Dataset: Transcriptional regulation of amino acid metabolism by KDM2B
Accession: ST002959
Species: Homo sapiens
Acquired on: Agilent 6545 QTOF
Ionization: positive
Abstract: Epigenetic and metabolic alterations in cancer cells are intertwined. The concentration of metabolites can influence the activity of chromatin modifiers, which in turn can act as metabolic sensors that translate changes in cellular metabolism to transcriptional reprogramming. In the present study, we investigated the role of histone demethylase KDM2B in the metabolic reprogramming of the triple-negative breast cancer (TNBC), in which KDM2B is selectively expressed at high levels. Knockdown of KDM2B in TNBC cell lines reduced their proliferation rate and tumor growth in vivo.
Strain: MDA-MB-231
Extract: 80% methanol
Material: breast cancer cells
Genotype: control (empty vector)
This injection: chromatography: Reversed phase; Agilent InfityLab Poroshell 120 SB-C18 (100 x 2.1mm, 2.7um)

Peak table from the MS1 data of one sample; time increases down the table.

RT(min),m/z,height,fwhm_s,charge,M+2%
1.22,376.9274,1.4e6,3,-,-
1.22,378.9241,1.3e6,3,-,-
1.22,368.9563,9.2e5,3,-,-
1.22,393.9199,8.4e5,3,-,-
1.22,451.8784,8.1e5,3,-,-
1.22,399.1437,7.8e5,3,-,-
1.22,344.8437,7.6e5,7,-,-
1.22,509.8365,7.5e5,4,-,-
1.22,124.9374,6.9e5,10,-,-
1.22,229.9792,6.9e5,5,-,-
1.22,494.8408,5.9e5,3,-,-
1.22,341.9465,4.3e5,3,-,-
1.22,330.8934,4.0e5,9,-,-
1.22,246.1801,4.0e5,3,-,-
1.22,465.8556,3.4e5,3,-,-
1.22,355.9456,3.3e5,3,-,-
1.22,428.9123,3.0e5,3,-,-
1.22,161.1281,2.6e5,3,-,-
1.23,289.0162,1.5e6,3,-,-
1.23,207.9976,1.5e6,5,-,-
1.23,134.0445,1.3e6,3,-,-
1.23,322.8617,1.3e6,6,-,-
1.23,189.1341,1.1e6,3,-,-
1.23,283.9875,1.0e6,3,-,-
1.23,296.0646,8.5e5,5,-,-
1.23,178.0080,6.5e5,3,-,-
1.23,569.8409,6.2e5,3,-,-
1.23,438.9281,5.8e5,5,-,-
1.23,349.1209,5.2e5,3,-,-
1.23,430.9574,5.1e5,3,-,-
1.23,94.0653,5.0e5,3,-,-
1.23,383.9713,4.9e5,3,-,-
1.23,375.0896,4.5e5,3,-,-
1.23,360.0744,4.1e5,4,-,-
1.23,440.9245,3.7e5,5,-,-
1.23,441.9301,3.6e5,3,-,-
1.23,322.1094,2.9e5,4,-,-
1.23,517.0302,2.8e5,3,-,-
1.23,571.8365,2.6e5,5,-,-
1.23,413.9046,2.1e5,3,-,-
1.23,480.0327,2.0e5,3,-,-
1.23,533.8633,1.8e5,3,-,-
1.23,397.0716,1.6e5,3,-,-
1.24,284.8875,1.5e6,7,-,-
1.24,573.8819,1.3e6,4,-,-
1.24,361.0580,1.2e6,4,-,-
1.24,372.0866,1.2e6,5,-,-
1.24,339.0761,1.2e6,3,-,-
1.24,327.9560,1.1e6,5,-,-
1.24,205.0678,1.0e6,5,-,-
1.24,511.8822,9.9e5,5,-,-
1.24,100.9886,9.6e5,4,-,-
1.24,404.8465,9.5e5,6,-,-
1.24,349.9377,8.2e5,5,-,-
1.24,442.9696,8.1e5,5,-,-
1.24,408.9743,7.9e5,3,-,-
1.24,336.8382,7.8e5,6,-,-
1.24,502.9996,7.8e5,3,-,-
1.24,481.0170,7.7e5,4,-,-
1.24,469.8969,6.9e5,4,-,-
1.24,693.8384,6.4e5,3,-,-
1.24,524.9823,5.8e5,3,-,-
1.24,437.0528,5.7e5,3,-,-
1.24,445.9716,5.6e5,4,-,-
1.24,108.0114,5.6e5,6,-,-
1.24,459.0346,5.4e5,4,-,-
1.24,400.0494,5.0e5,5,-,-
1.24,462.8049,4.8e5,5,-,-
1.24,600.9752,4.8e5,3,-,-
1.24,622.9573,4.6e5,4,-,-
1.24,386.9926,4.5e5,3,-,-
1.24,631.8389,4.1e5,4,-,-
1.24,268.0177,3.9e5,3,-,-
1.24,543.9492,3.8e5,3,-,-
1.24,578.9943,3.8e5,3,-,-
1.24,378.0680,3.7e5,5,-,-
1.24,644.9395,3.7e5,3,-,-
1.24,252.1070,3.6e5,5,-,-
1.24,442.8195,3.2e5,5,-,-
1.24,475.9043,2.9e5,5,-,-
1.24,556.8406,2.8e5,3,-,-
1.24,520.7639,2.4e5,5,-,-
1.24,813.7974,2.4e5,3,-,-
1.24,558.8860,2.4e5,5,-,-
1.24,495.0483,2.2e5,3,-,-
1.24,764.8978,2.2e5,3,-,-
1.24,503.9287,2.1e5,6,-,-
1.24,527.8549,2.0e5,5,-,-
1.24,93.0560,2.0e5,5,-,-
1.24,589.8543,1.9e5,3,-,-
1.24,498.0267,1.9e5,3,-,-
1.24,399.0134,1.9e5,2,-,-
1.24,522.7607,1.8e5,6,-,-
1.24,182.0477,1.5e5,4,-,-
1.25,551.8987,1.5e6,4,-,-
1.25,529.9171,1.3e6,3,-,-
1.25,502.8240,1.2e6,4,-,-
1.25,338.9007,1.1e6,3,-,-
1.25,350.1045,1.1e6,4,-,-
1.25,331.1103,1.1e6,6,-,-
1.25,480.8422,9.8e5,4,-,-
1.25,87.0443,8.9e5,5,-,-
1.25,254.1490,8.6e5,3,-,-
1.25,86.0604,8.1e5,5,-,-
1.25,398.8378,7.5e5,3,-,-
1.25,305.9738,7.5e5,4,-,-
1.25,301.0281,7.1e5,5,-,-
1.25,600.7999,7.0e5,3,-,-
1.25,317.0944,6.4e5,3,-,-
1.25,420.9874,6.3e5,3,-,-
1.25,671.8580,6.0e5,3,-,-
1.25,622.7825,5.7e5,4,-,-
1.25,458.8592,4.8e5,3,-,-
1.25,627.8924,4.6e5,2,-,-
1.25,179.0631,4.6e5,5,-,-
1.25,97.0287,4.6e5,5,-,-
1.25,187.1257,4.3e5,11,-,-
1.25,557.0120,3.7e5,3,-,-
1.25,485.9539,3.6e5,3,-,-
1.25,560.7813,3.5e5,4,-,-
1.25,160.9197,3.3e5,8,-,-
1.25,742.9164,2.7e5,3,-,-
1.25,244.8957,2.6e5,9,-,-
1.25,377.0319,2.1e5,4,-,-
1.25,715.8188,1.9e5,4,-,-
1.25,174.8954,1.8e5,3,-,-
1.25,188.0345,1.8e5,4,-,-
1.26,136.0477,1.3e6,5,-,-
1.26,85.0288,1.1e6,6,-,-
1.26,112.9997,9.1e5,5,-,-
1.26,186.9996,4.0e5,3,-,-
1.26,166.0526,3.7e5,7,-,-
1.26,271.0528,3.3e5,4,-,-
1.26,111.0553,1.8e5,9,-,-
1.26,283.0180,1.5e5,3,-,-
1.27,245.1350,1.4e6,3,-,-
1.27,180.0860,1.3e6,14,-,-
1.27,282.1175,1.0e6,5,-,-
1.27,173.1643,7.5e5,3,-,-
1.27,139.0862,7.1e5,3,-,-
1.27,181.0326,5.3e5,5,-,-
1.27,562.9284,2.4e5,3,-,-
1.27,524.8056,2.0e5,3,-,-
1.27,353.0922,1.8e5,7,-,-
1.27,489.1138,1.6e5,4,-,-
1.27,202.0138,1.5e5,7,-,-
1.29,229.1290,7.9e5,3,-,-
1.29,414.4195,4.9e5,116,-,-
1.29,103.0391,4.8e5,20,-,-
1.29,315.1418,4.0e5,3,-,-
1.29,389.1788,3.2e5,3,-,-
1.29,452.0529,3.0e5,5,-,-
1.29,191.1456,2.7e5,45,-,-
1.29,394.7967,2.0e5,8,-,-
1.29,728.0460,1.8e5,8,-,-
1.29,891.9674,1.6e5,7,-,-
1.29,299.1164,1.5e5,3,-,-
1.30,115.0366,1.4e6,4,-,-
1.30,235.0917,7.6e5,5,-,-
1.30,285.0687,3.5e5,10,-,-
1.30,474.0348,2.8e5,7,-,-
1.30,364.0372,2.5e5,5,-,-
1.30,173.0416,2.3e5,7,-,-
1.30,328.7554,2.1e5,5,-,-
1.30,233.0623,2.0e5,8,-,-
1.30,269.2832,1.9e5,25,-,-
1.30,1054.3382,1.7e5,7,-,-
1.30,450.7108,1.7e5,6,-,-
1.30,412.0347,1.7e5,5,-,-
1.31,257.0734,4.4e5,5,-,-
1.31,270.7965,3.5e5,6,-,-
1.31,292.1016,3.2e5,7,-,-
1.31,356.7761,2.8e5,4,-,-
1.31,518.7192,2.5e5,4,-,-
1.31,315.9689,2.4e5,5,-,-
1.31,156.8771,1.8e5,5,-,-
1.31,218.1128,1.8e5,3,-,-
1.31,452.7554,1.6e5,6,-,-
1.32,337.1596,6.5e5,5,1,-
1.32,354.0763,6.2e5,6,-,-
1.32,98.0604,3.3e5,9,-,-
1.32,178.0705,2.4e5,9,-,-
1.32,514.6780,2.2e5,3,-,-
1.32,362.9841,2.2e5,10,-,-
1.32,384.9663,2.0e5,5,-,-
1.32,488.6536,1.6e5,5,-,-
1.32,469.9701,1.5e5,4,-,-
1.33,196.8645,1.5e6,6,-,-
1.33,212.9527,6.7e5,7,-,-
1.33,426.0071,4.9e5,7,-,-
1.33,222.0967,4.6e5,7,-,-
1.33,280.9698,4.0e5,3,-,-
1.33,167.0310,3.9e5,7,-,-
1.33,260.0526,3.4e5,5,-,-
1.33,398.7604,3.4e5,4,-,-
1.33,342.9704,3.4e5,3,-,-
1.33,447.9888,3.1e5,5,-,-
1.33,217.9927,3.1e5,4,-,-
1.33,186.0752,3.0e5,6,-,-
1.33,172.1520,2.9e5,9,-,-
1.33,253.9688,2.4e5,3,-,-
1.33,275.9510,2.0e5,4,-,-
1.33,234.9346,2.0e5,5,-,-
1.33,177.9555,1.6e5,5,-,-
1.33,337.9509,1.6e5,3,-,-
1.33,271.0394,1.5e5,3,-,-
1.34,144.0651,1.4e6,3,-,-
1.34,223.0116,1.1e6,3,-,-
1.34,163.9762,9.7e5,6,-,-
1.34,772.0109,6.5e5,9,1,-
1.34,277.0884,4.6e5,4,-,-
1.34,196.0729,3.6e5,6,-,-
1.34,214.9687,3.3e5,5,-,-
1.34,302.0371,2.6e5,5,-,-
1.34,105.0033,2.5e5,8,-,-
1.34,690.0066,2.4e5,5,-,-
1.34,441.2968,2.0e5,18,-,-
1.34,255.9660,1.7e5,4,-,-
1.34,370.0646,1.7e5,3,-,-
1.34,590.9131,1.6e5,4,-,-
1.34,892.2865,1.6e5,6,-,-
1.34,348.0826,1.5e5,4,-,-
1.35,209.0587,1.1e6,5,-,-
1.35,241.0789,4.0e5,5,-,-
1.35,218.9190,3.5e5,5,-,-
1.35,228.0212,2.9e5,4,-,-
1.35,427.0946,2.8e5,4,-,-
1.35,242.0626,2.6e5,5,-,-
1.35,633.0067,2.4e5,8,-,-
1.35,266.8489,2.3e5,5,-,-
1.35,851.9488,2.1e5,7,-,-
1.36,204.0861,1.5e6,5,-,-
1.36,731.9916,8.4e5,5,1,29
1.36,793.9925,6.3e5,7,1,-
1.36,448.9726,6.1e5,9,-,-
1.36,611.0258,4.2e5,7,-,-
1.36,232.0245,4.2e5,8,-,-
1.36,470.9543,4.0e5,5,-,-
1.36,119.0186,3.9e5,5,-,-
1.36,789.9511,3.6e5,4,-,-
1.36,668.0257,3.5e5,7,-,-
1.36,750.0271,2.9e5,9,-,-
1.36,663.0421,2.9e5,3,2,-
1.36,393.0520,2.7e5,3,-,-
1.36,134.9961,2.5e5,4,-,-
1.36,264.8516,2.5e5,5,-,-
1.36,791.9458,2.3e5,5,-,-
1.36,232.8960,2.0e5,3,-,-
1.36,172.0036,1.7e5,3,-,-
1.36,742.0208,1.6e5,6,-,-
1.38,134.0268,1.1e6,3,-,-
1.38,330.1383,6.9e5,3,-,-
1.38,226.9507,4.6e5,4,-,-
1.38,589.0435,3.0e5,15,-,-
1.38,181.9867,2.8e5,7,-,-
1.38,351.0676,2.7e5,5,-,-
1.38,641.0611,1.7e5,3,-,-
1.39,263.0867,8.6e5,6,-,-
1.39,406.1317,8.0e5,3,-,-
1.39,426.9906,6.9e5,16,-,-
1.39,255.0968,5.1e5,5,-,-
1.39,189.0728,4.9e5,4,-,-
1.39,595.9305,4.1e5,3,-,-
1.39,568.1834,2.8e5,7,1,-
1.39,154.0971,2.3e5,3,-,-
1.39,646.0434,1.9e5,10,-,-
1.40,569.9772,9.8e5,4,1,-
1.40,573.9468,9.2e5,8,-,-
1.40,254.6067,6.8e5,3,-,-
1.40,591.9592,6.6e5,3,-,-
1.40,368.0220,6.5e5,3,-,-
1.40,365.1049,5.2e5,3,-,-
1.40,200.1750,5.1e5,6,-,-
1.40,625.1145,4.9e5,6,1,-
1.40,246.0899,4.8e5,3,-,-
1.40,562.0270,4.3e5,2,-,-
1.40,604.0428,4.0e5,3,-,-
1.40,190.1180,3.6e5,3,-,-
1.40,508.2063,2.4e5,2,-,-
1.40,1079.0808,2.1e5,3,-,-
1.40,599.9479,1.9e5,4,-,-
1.40,730.2373,1.7e5,4,-,-
1.40,384.1491,1.7e5,4,-,-
1.40,282.6619,1.7e5,3,-,-
1.40,527.1567,1.7e5,5,-,-
1.40,327.0074,1.6e5,5,-,-
1.40,287.0453,1.6e5,3,-,-
1.40,360.1489,1.6e5,4,-,-
1.41,877.0474,1.6e6,3,-,-
1.41,577.9649,1.3e6,4,-,-
1.41,238.0370,1.2e6,3,-,-
1.41,215.0456,1.2e6,3,-,-
1.41,231.0971,1.0e6,3,-,-
1.41,582.0588,9.8e5,4,1,-
1.41,899.0272,8.5e5,3,1,-
1.41,216.0293,8.1e5,8,-,-
1.41,172.1201,7.1e5,3,-,-
1.41,344.0668,7.0e5,3,-,-
1.41,210.0425,6.8e5,6,-,-
1.41,547.9939,6.7e5,4,-,-
1.41,381.1494,6.6e5,2,-,-
1.41,244.1287,5.7e5,3,-,-
1.41,333.1757,5.5e5,3,-,-
1.41,205.1179,5.3e5,6,-,-
1.41,290.1337,5.2e5,3,-,-
1.41,382.1341,5.1e5,3,-,-
1.41,306.1284,5.1e5,3,-,-
1.41,264.1370,5.0e5,3,-,-
1.41,216.6313,5.0e5,4,-,-
1.41,314.0832,4.9e5,3,-,-
1.41,751.0886,4.8e5,2,-,-
1.41,254.1325,4.7e5,4,-,-
1.41,308.0899,4.3e5,3,-,-
1.41,343.2328,4.1e5,5,-,-
1.41,233.1490,4.1e5,3,-,-
1.41,957.0138,3.8e5,4,1,-
1.41,422.0352,3.8e5,16,-,-
1.41,363.1868,3.6e5,3,-,-
1.41,773.0696,3.6e5,2,-,-
1.41,921.0105,3.4e5,3,-,-
1.41,935.0302,3.3e5,3,-,-
1.41,345.0505,3.1e5,3,-,-
1.41,978.9949,2.9e5,4,-,-
1.41,405.0086,2.9e5,10,-,-
1.41,301.0514,2.9e5,3,-,-
1.41,357.2491,2.8e5,5,-,-
1.41,714.5062,2.7e5,3,-,-
1.41,703.5152,2.6e5,3,-,-
1.41,315.2383,2.3e5,4,-,-
1.41,685.5152,2.3e5,3,-,-
1.41,286.1042,2.1e5,3,-,-
1.41,1057.0992,2.1e5,3,-,-
1.41,442.1548,2.0e5,3,-,-
1.41,362.0137,2.0e5,3,-,-
1.41,323.0338,1.9e5,2,-,-
1.41,594.9933,1.9e5,3,-,-
1.41,545.9588,1.8e5,5,-,-
1.41,532.1857,1.7e5,3,-,-
1.41,320.1077,1.7e5,4,-,-
1.41,440.0968,1.7e5,3,-,-
1.41,459.1726,1.7e5,3,-,-
1.41,388.0295,1.6e5,3,-,-
1.42,114.0913,1.4e6,3,-,-
1.42,176.0914,1.4e6,4,-,-
1.42,134.0809,1.3e6,3,-,-
1.42,161.1281,1.2e6,3,-,-
1.42,228.0970,1.2e6,3,-,-
1.42,222.9972,1.2e6,4,-,-
1.42,249.1074,9.4e5,5,-,-
1.42,526.9530,7.4e5,5,-,-
1.42,507.2587,5.2e5,5,-,-
1.42,164.0913,4.2e5,23,-,-
1.42,217.1175,4.1e5,3,-,-
1.42,549.9696,3.7e5,4,-,-
1.42,268.6096,3.4e5,3,-,-
1.42,893.0446,3.2e5,3,-,-
1.42,871.0609,2.7e5,3,-,-
1.42,236.1490,2.1e5,3,-,-
1.42,473.1177,1.9e5,3,-,-
1.42,165.1124,1.8e5,3,-,-
1.42,113.0346,1.6e5,3,-,-
1.42,671.5295,1.5e5,4,-,-
1.43,199.0321,1.3e6,4,-,-
1.43,187.1073,9.3e5,3,-,-
1.43,744.0804,7.4e5,5,1,-
1.43,177.0500,7.3e5,4,-,-
1.43,628.0041,7.2e5,3,1,-
1.43,606.0222,7.0e5,3,1,-
1.43,348.1395,6.3e5,4,-,-
1.43,319.0175,4.1e5,3,-,-
1.43,304.1493,2.2e5,3,-,-
1.43,221.0138,2.1e5,3,-,-
1.43,915.0245,1.5e5,3,-,-
1.43,481.9865,1.5e5,4,-,-
1.44,487.9940,1.5e6,4,1,-
1.44,280.1382,1.4e6,5,1,-
1.44,172.9844,9.9e5,3,-,-
1.44,372.5443,5.1e5,5,2,-
1.44,250.0846,4.3e5,3,-,-
1.44,766.0638,3.8e5,4,1,25
1.44,774.0524,3.8e5,3,-,-
1.44,752.0696,2.7e5,3,-,-
1.44,293.1699,2.5e5,3,-,-
1.44,796.0335,2.4e5,3,-,-
1.44,484.1159,2.0e5,3,-,-
1.44,665.9805,2.0e5,3,-,-
1.44,361.1704,2.0e5,3,-,-
1.44,329.2170,1.9e5,5,-,-
1.44,565.9649,1.9e5,3,-,-
1.44,383.5353,1.6e5,4,-,-
1.44,585.9710,1.5e5,5,-,-
1.44,854.0179,1.5e5,4,-,-
1.45,334.9956,1.5e6,3,1,-
1.45,298.9507,1.0e6,5,-,-
1.45,152.0548,9.2e5,4,-,-
1.45,194.9663,8.4e5,3,-,-
1.45,356.9772,7.9e5,3,-,-
1.45,342.0684,7.8e5,4,1,-
1.45,276.9690,5.4e5,5,-,-
1.45,313.0129,4.9e5,3,-,-
